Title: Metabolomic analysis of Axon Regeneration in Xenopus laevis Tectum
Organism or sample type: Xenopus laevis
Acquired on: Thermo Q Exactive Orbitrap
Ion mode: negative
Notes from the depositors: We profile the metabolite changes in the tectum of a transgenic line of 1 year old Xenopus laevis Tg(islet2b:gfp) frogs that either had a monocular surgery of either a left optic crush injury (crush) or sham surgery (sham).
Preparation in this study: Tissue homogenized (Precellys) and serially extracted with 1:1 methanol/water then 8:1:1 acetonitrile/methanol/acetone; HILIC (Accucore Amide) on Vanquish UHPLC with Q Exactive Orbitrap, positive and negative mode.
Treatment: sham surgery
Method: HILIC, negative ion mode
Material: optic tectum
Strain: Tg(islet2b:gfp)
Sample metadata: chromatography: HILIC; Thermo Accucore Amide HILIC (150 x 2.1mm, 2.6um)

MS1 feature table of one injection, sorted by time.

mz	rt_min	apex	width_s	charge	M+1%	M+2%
141.867	1.44	7.4e3	7	-	-	-
201.122	1.44	7.3e3	4	-	-	-
203.844	1.44	7.1e3	7	-	-	-
248.887	1.44	7.0e3	5	-	-	-
179.840	1.44	6.7e3	7	-	-	-
171.870	1.44	6.7e3	6	-	-	-
181.837	1.44	6.6e3	7	-	-	-
467.716	1.44	6.4e3	10	-	-	-
253.827	1.44	6.4e3	4	-	-	-
194.924	1.44	6.4e3	7	-	-	-
232.763	1.44	6.4e3	5	-	-	-
144.923	1.44	6.4e3	7	-	-	-
243.755	1.44	6.3e3	6	-	-	-
265.851	1.44	6.2e3	4	-	-	-
423.208	1.44	6.2e3	4	-	-	-
384.936	1.44	6.0e3	10	-	-	-
174.864	1.44	6.0e3	4	-	-	-
239.760	1.44	5.9e3	5	-	-	-
238.858	1.44	5.8e3	6	-	-	-
408.179	1.44	5.7e3	5	-	-	-
332.922	1.44	5.5e3	7	-	-	-
217.865	1.44	5.4e3	5	-	-	-
230.766	1.44	5.4e3	4	-	-	-
256.822	1.44	5.3e3	8	-	-	-
279.056	1.44	5.2e3	5	-	-	-
275.824	1.44	5.1e3	5	-	-	-
119.946	1.44	5.0e3	4	-	-	-
229.791	1.44	5.0e3	6	-	-	-
222.830	1.44	4.9e3	6	-	-	-
131.035	1.44	4.8e3	4	-	-	-
224.827	1.44	4.7e3	9	-	-	-
236.081	1.44	4.7e3	5	-	-	-
311.956	1.44	4.6e3	7	-	-	-
240.855	1.44	4.6e3	3	-	-	-
168.875	1.44	4.5e3	7	-	-	-
117.018	1.44	4.5e3	7	-	-	-
182.899	1.44	4.4e3	8	-	-	-
471.710	1.44	4.4e3	8	-	-	-
286.072	1.44	4.3e3	5	-	-	-
211.830	1.44	4.1e3	8	-	-	-
145.941	1.44	4.1e3	4	-	-	-
107.955	1.44	4.0e3	23	-	-	-
110.933	1.44	3.8e3	7	-	-	-
452.923	1.44	3.8e3	6	-	-	-
319.979	1.44	3.7e3	3	-	-	-
104.953	1.44	3.5e3	6	-	-	-
183.920	1.44	3.4e3	6	-	-	-
348.010	1.44	3.3e3	8	-	-	-
107.985	1.44	3.3e3	5	-	-	-
254.012	1.44	3.2e3	7	-	-	-
288.085	1.44	3.2e3	8	-	-	-
146.965	1.44	3.1e3	4	-	-	-
228.798	1.44	3.1e3	8	-	-	-
124.893	1.44	3.0e3	10	-	-	-
267.953	1.44	2.9e3	4	-	-	-
306.772	1.44	2.8e3	14	-	-	-
156.873	1.44	2.6e3	24	-	-	-
400.910	1.44	2.4e3	17	-	-	-
116.024	1.44	2.3e3	13	-	-	-
174.955	1.44	2.3e3	6	-	-	-
993.453	1.44	2.2e3	9	-	-	-
91.876	1.44	2.2e3	16	-	-	-
227.894	1.44	2.1e3	12	-	-	-
473.707	1.44	2.1e3	9	-	-	-
115.919	1.44	2.0e3	13	-	-	-
252.014	1.44	1.9e3	9	-	-	-
177.865	1.46	2.6e4	6	-	-	-
144.991	1.46	2.5e4	6	-	-	-
93.007	1.46	1.6e4	8	-	-	-
288.088	1.46	5.1e3	4	-	-	-
87.726	1.46	3.9e3	8	-	-	-
789.518	1.46	3.6e3	9	-	-	-
260.916	1.46	2.5e3	5	-	-	-
211.058	1.46	2.4e3	29	-	-	-
315.116	1.46	2.3e3	8	-	-	-
121.010	1.46	2.2e3	25	-	-	-
130.957	1.46	1.9e3	6	-	-	-
194.855	1.48	6.2e3	158	-	-	-
395.176	1.48	2.0e3	17	-	-	-
112.996	1.50	2.6e3	21	-	-	-
144.991	1.51	2.2e4	12	-	-	-
87.725	1.51	2.6e3	32	-	-	-
112.972	1.51	2.2e3	12	-	-	-
68.994	1.56	4.1e4	13	-	-	-
194.988	1.56	2.0e4	14	-	-	-
310.734	1.56	2.4e3	9	-	-	-
164.004	1.58	4.3e4	8	-	-	-
177.865	1.58	3.0e4	14	-	-	-
159.869	1.58	2.7e4	5	-	-	-
258.985	1.58	1.8e4	64	-	-	-
195.816	1.58	3.9e3	12	-	-	-
190.928	1.60	5.5e4	3	-	-	-
257.819	1.60	5.0e4	4	-	-	-
186.103	1.60	3.6e4	8	-	-	-
170.870	1.60	3.0e4	4	-	-	-
107.993	1.60	2.9e4	10	-	-	-
180.899	1.60	2.9e4	3	-	-	-
180.972	1.60	2.7e4	6	-	-	-
128.959	1.60	2.6e4	4	-	-	-
158.846	1.60	2.5e4	4	-	-	-
172.867	1.60	2.0e4	4	-	-	-
135.970	1.60	1.8e4	7	-	-	-
259.816	1.60	1.4e4	4	-	-	-
231.932	1.60	1.4e4	4	-	-	-
166.832	1.60	1.2e4	4	-	-	-
182.896	1.60	1.0e4	4	-	-	-
197.803	1.60	9.2e3	17	-	-	-
146.938	1.60	8.9e3	5	-	-	-
118.014	1.60	8.9e3	4	-	-	-
192.928	1.60	8.0e3	4	-	-	-
92.927	1.60	7.8e3	7	-	-	-
104.953	1.60	6.6e3	5	-	-	-
144.923	1.60	5.5e3	4	-	-	-
194.924	1.60	4.4e3	6	-	-	-
124.954	1.60	4.3e3	12	-	-	-
171.870	1.60	4.1e3	5	-	-	-
214.880	1.60	4.0e3	5	-	-	-
238.093	1.60	3.6e3	24	-	-	-
118.930	1.60	3.5e3	10	-	-	-
267.953	1.60	3.2e3	22	-	-	-
146.965	1.60	2.8e3	12	-	-	-
87.727	1.60	2.4e3	26	-	-	-
267.848	1.60	2.3e3	9	-	-	-
96.961	1.60	1.9e3	16	-	-	-
415.647	1.60	1.9e3	13	-	-	-
129.975	1.62	1.1e4	4	-	-	-
196.947	1.62	8.6e3	13	-	-	-
264.935	1.62	7.5e3	12	-	-	-
332.922	1.62	6.3e3	6	-	-	-
273.827	1.62	4.2e3	8	-	-	-
157.862	1.62	3.1e3	12	-	-	-
181.899	1.62	2.3e3	21	-	-	-
202.869	1.62	2.0e3	17	-	-	-
789.530	1.63	3.6e3	23	-	-	-
132.864	1.67	7.9e3	10	-	-	-
87.729	1.67	2.8e3	15	-	-	-
164.004	1.70	5.0e4	6	-	-	-
187.860	1.70	4.2e4	7	-	-	-
167.836	1.70	3.9e4	20	-	-	-
180.972	1.70	3.3e4	7	-	-	-
138.005	1.70	3.0e4	16	-	-	-
144.991	1.70	2.5e4	4	-	-	-
178.880	1.70	1.7e4	9	-	-	-
172.083	1.70	1.5e4	19	-	-	-
187.894	1.70	9.4e3	52	-	-	-
159.994	1.70	9.3e3	105	-	-	-
156.056	1.70	7.5e3	9	-	-	-
180.878	1.70	6.4e3	4	-	-	-
102.901	1.70	3.7e3	7	-	-	-
160.838	1.70	3.6e3	5	-	-	-
162.865	1.70	2.7e3	25	-	-	-
400.910	1.70	2.6e3	8	-	-	-
159.007	1.70	2.4e3	12	-	-	-
141.867	1.70	2.3e3	3	-	-	-
148.906	1.70	2.0e3	13	-	-	-
172.064	1.70	2.0e3	15	-	-	-
452.680	1.70	1.9e3	5	-	-	-
197.963	1.70	1.9e3	16	-	-	-
105.959	1.72	4.0e4	13	-	-	-
68.994	1.72	3.9e4	4	-	-	-
224.803	1.72	1.2e4	15	-	-	-
130.992	1.72	4.5e3	9	-	-	-
197.923	1.72	4.1e3	63	-	-	-
279.056	1.72	3.9e3	39	-	-	-
113.001	1.72	3.3e3	12	-	-	-
87.729	1.72	3.0e3	18	-	-	-
459.177	1.72	2.9e3	21	-	-	-
261.813	1.72	2.4e3	15	-	-	-
87.727	1.76	3.4e3	13	-	-	-
220.100	1.76	2.2e3	6	-	-	-
189.892	1.77	3.6e3	17	-	-	-
131.035	1.77	2.9e3	10	-	-	-
183.857	1.77	2.1e3	13	-	-	-
107.993	1.81	2.5e4	9	-	-	-
92.927	1.81	5.9e3	16	-	-	-
332.123	1.81	2.6e3	20	-	-	-
423.232	1.81	2.0e3	6	-	-	-
135.970	1.83	1.6e4	6	-	-	-
288.088	1.83	5.0e3	16	-	-	-
789.507	1.83	2.8e3	17	-	-	-
252.014	1.83	2.1e3	30	-	-	-
141.894	1.83	2.1e3	18	-	-	-
144.991	1.84	2.7e4	16	-	-	-
94.924	1.84	3.8e3	19	-	-	-
116.003	1.84	2.6e3	12	-	-	-
164.004	1.86	4.5e4	5	1	5	-
159.869	1.86	3.2e4	16	-	-	-
329.132	1.86	4.2e3	6	-	-	-
248.802	1.86	3.9e3	6	-	-	-
286.073	1.86	3.4e3	20	-	-	-
220.100	1.86	2.6e3	4	-	-	-
261.144	1.86	2.2e3	12	-	-	-
257.819	1.88	5.4e4	3	-	-	-
386.075	1.88	4.8e4	8	-	-	-
307.961	1.88	4.5e4	7	1	13	-
200.119	1.88	4.4e4	8	-	-	-
391.189	1.88	4.3e4	6	1	25	-
196.811	1.88	3.5e4	8	-	-	-
189.858	1.88	3.2e4	7	-	-	-
105.959	1.88	3.2e4	7	-	-	-
